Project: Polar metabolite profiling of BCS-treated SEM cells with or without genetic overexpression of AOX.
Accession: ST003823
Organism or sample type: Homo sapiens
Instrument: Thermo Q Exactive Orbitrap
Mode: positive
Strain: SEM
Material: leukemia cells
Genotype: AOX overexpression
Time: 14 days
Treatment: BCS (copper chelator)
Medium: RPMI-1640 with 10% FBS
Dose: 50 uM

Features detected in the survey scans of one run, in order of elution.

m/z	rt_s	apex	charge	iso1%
586.991	784	8.3e4	1	31
598.066	784	6.0e4	-	-
563.973	786	1.0e5	1	24
567.943	787	5.1e4	-	-
562.990	787	4.2e4	-	-
152.056	789	6.3e4	-	-
175.144	789	4.9e4	-	-
621.563	792	5.7e4	-	-
366.064	792	4.4e4	-	-
139.123	794	3.4e5	-	-
101.071	800	5.8e5	1	4
127.061	808	8.2e4	-	-
155.127	811	4.7e5	-	-
234.982	811	3.9e4	-	-
988.579	814	5.8e4	-	-
988.638	817	3.9e4	-	-
100.087	818	2.3e5	-	-
988.699	818	8.0e4	-	-
199.090	820	8.6e4	-	-
177.108	820	5.1e4	-	-
154.123	823	2.4e5	-	-
136.100	823	1.1e5	-	-
90.094	823	1.1e5	-	-
154.130	823	6.1e4	-	-
347.070	823	5.4e4	-	-
293.195	823	4.2e4	-	-
366.212	823	4.0e4	-	-
246.180	825	2.2e5	1	11
476.194	825	1.9e5	-	-
286.054	825	1.7e5	-	-
137.116	825	9.9e4	-	-
468.180	825	6.2e4	-	-
170.117	825	5.5e4	-	-
401.047	825	4.9e4	-	-
367.132	826	5.9e5	1	14
366.038	826	3.5e5	1	9
276.070	826	2.0e5	-	-
194.044	826	1.1e5	-	-
687.104	826	1.1e5	1	24
258.060	826	1.0e5	-	-
212.055	826	9.9e4	-	-
555.142	826	7.9e4	-	-
380.127	826	5.5e4	-	-
382.013	826	5.4e4	-	-
84.080	826	5.2e4	-	-
388.020	828	9.3e4	-	-
385.070	828	7.8e4	-	-
407.052	828	5.9e4	-	-
181.122	828	4.7e4	-	-
464.002	828	4.1e4	-	-
536.007	832	4.8e4	-	-
714.803	835	1.0e5	-	-
714.553	840	1.1e5	-	-
779.510	842	1.0e5	-	-
70.065	843	1.2e5	-	-
779.601	843	1.1e5	-	-
393.288	843	6.0e4	-	-
185.117	845	8.8e4	-	-
857.259	845	6.6e4	-	-
175.105	846	5.1e4	-	-
710.500	846	3.9e4	-	-
714.636	848	9.6e4	3	67
175.056	848	6.1e4	-	-
175.126	849	2.3e5	-	-
149.059	849	1.1e5	-	-
714.887	849	1.0e5	-	-
714.469	849	9.2e4	2	70
779.783	849	7.9e4	-	-
779.418	849	6.9e4	-	-
158.092	851	3.3e5	-	-
175.110	851	2.6e5	-	-
184.129	851	2.4e5	-	-
70.065	851	1.8e5	-	-
175.180	851	9.6e4	-	-
175.108	851	8.4e4	-	-
157.108	851	6.7e4	-	-
175.131	851	6.5e4	-	-
779.874	851	6.5e4	-	-
212.212	851	4.3e4	-	-
237.080	851	4.3e4	-	-
107.070	851	4.0e4	-	-
176.116	852	5.2e5	1	6
197.100	852	4.3e5	1	8
130.097	852	2.0e5	-	-
219.082	852	1.7e5	-	-
779.692	852	1.2e5	-	-
714.720	852	1.1e5	-	-
75.075	852	8.4e4	-	-
187.131	852	7.1e4	-	-
253.096	852	5.8e4	-	-
366.064	852	5.3e4	-	-
213.074	852	4.9e4	-	-
179.090	852	4.7e4	-	-
235.056	852	4.6e4	-	-
207.108	854	2.2e5	-	-
218.186	854	2.0e5	-	-
72.081	854	2.0e5	-	-
175.125	854	1.6e5	-	-
167.103	854	1.4e5	-	-
185.135	854	1.1e5	-	-
175.129	854	9.7e4	-	-
229.090	854	8.1e4	-	-
558.983	854	7.7e4	-	-
185.134	854	7.5e4	-	-
580.952	854	6.0e4	-	-
238.114	854	5.8e4	-	-
185.138	854	5.5e4	-	-
381.218	854	4.2e4	-	-
828.584	854	4.1e4	-	-
141.138	856	9.3e4	-	-
328.010	856	3.8e4	-	-
138.105	857	9.6e4	-	-
82.013	857	4.6e4	-	-
175.112	859	2.3e5	-	-
709.784	859	1.5e5	-	-
539.992	860	5.1e4	-	-
428.034	865	3.9e4	-	-
723.969	873	5.9e4	-	-
714.636	876	4.9e4	-	-
189.134	882	1.0e5	-	-
521.063	884	1.2e5	1	19
256.175	884	5.5e4	-	-
139.111	893	3.9e4	-	-
710.214	896	1.1e5	-	-
87.104	907	4.6e4	-	-
710.500	907	4.2e4	-	-
257.932	915	1.3e5	-	-
262.887	915	5.3e4	-	-
296.044	918	5.4e4	-	-
456.936	919	1.4e5	1	20
429.998	921	7.6e4	-	-
434.954	921	4.7e4	-	-
116.045	924	8.5e4	-	-
134.056	932	4.8e4	-	-
273.253	935	3.8e4	-	-
180.044	944	5.8e4	-	-
168.138	944	4.4e4	-	-
89.107	946	1.4e5	-	-
172.133	947	1.6e5	-	-
157.133	952	5.0e4	-	-
276.194	952	4.3e4	-	-
798.991	955	7.4e4	1	32
322.908	967	3.9e4	-	-
169.122	977	4.8e4	-	-
234.133	978	1.3e5	-	-
311.943	981	5.9e4	-	-
280.982	985	3.9e4	-	-
158.165	991	3.0e5	-	-
176.103	992	1.4e5	-	-
378.898	999	4.4e4	-	-
363.170	1000	4.1e4	-	-
73.065	1002	5.0e4	-	-
256.983	1005	4.1e4	-	-
176.139	1005	3.9e4	-	-
274.993	1006	5.9e4	-	-
351.935	1011	9.2e4	-	-
164.103	1014	1.3e5	-	-
375.935	1014	7.2e4	-	-
367.091	1016	5.5e4	-	-
152.128	1035	6.1e4	-	-
452.879	1038	7.2e4	-	-
197.016	1039	8.4e4	-	-
233.967	1039	5.5e4	-	-
177.148	1039	4.7e4	-	-
141.051	1044	4.2e4	-	-
297.958	1047	6.7e4	-	-
198.000	1047	6.1e4	-	-
221.016	1047	4.0e4	-	-
374.901	1049	1.5e5	1	19
79.021	1049	4.9e4	-	-
273.959	1050	4.9e4	-	-
438.839	1050	4.7e4	-	-
440.941	1052	4.1e4	-	-
143.039	1055	1.4e5	-	-
296.924	1058	1.0e5	-	-
161.050	1058	7.1e4	-	-
119.039	1058	4.2e4	-	-
218.948	1059	5.3e4	-	-
362.896	1059	5.1e4	-	-
308.884	1061	5.1e4	-	-
358.878	1061	4.7e4	-	-
464.841	1063	4.6e4	-	-
205.085	1067	1.1e5	-	-
202.921	1069	1.0e5	-	-
233.174	1070	4.6e4	-	-
484.893	1072	1.3e5	-	-
112.112	1072	7.7e4	-	-
273.166	1073	1.3e5	-	-
147.168	1073	1.2e5	-	-
484.842	1073	8.3e4	-	-
292.875	1075	4.4e5	-	-
149.117	1075	1.1e5	-	-
398.870	1075	9.9e4	-	-
72.757	1075	7.8e4	-	-
128.945	1076	3.7e5	-	-
553.310	1076	1.3e5	-	-
128.993	1078	5.7e5	-	-
84.963	1078	4.0e5	-	-
169.949	1078	3.7e5	-	-
784.727	1078	2.8e5	-	-
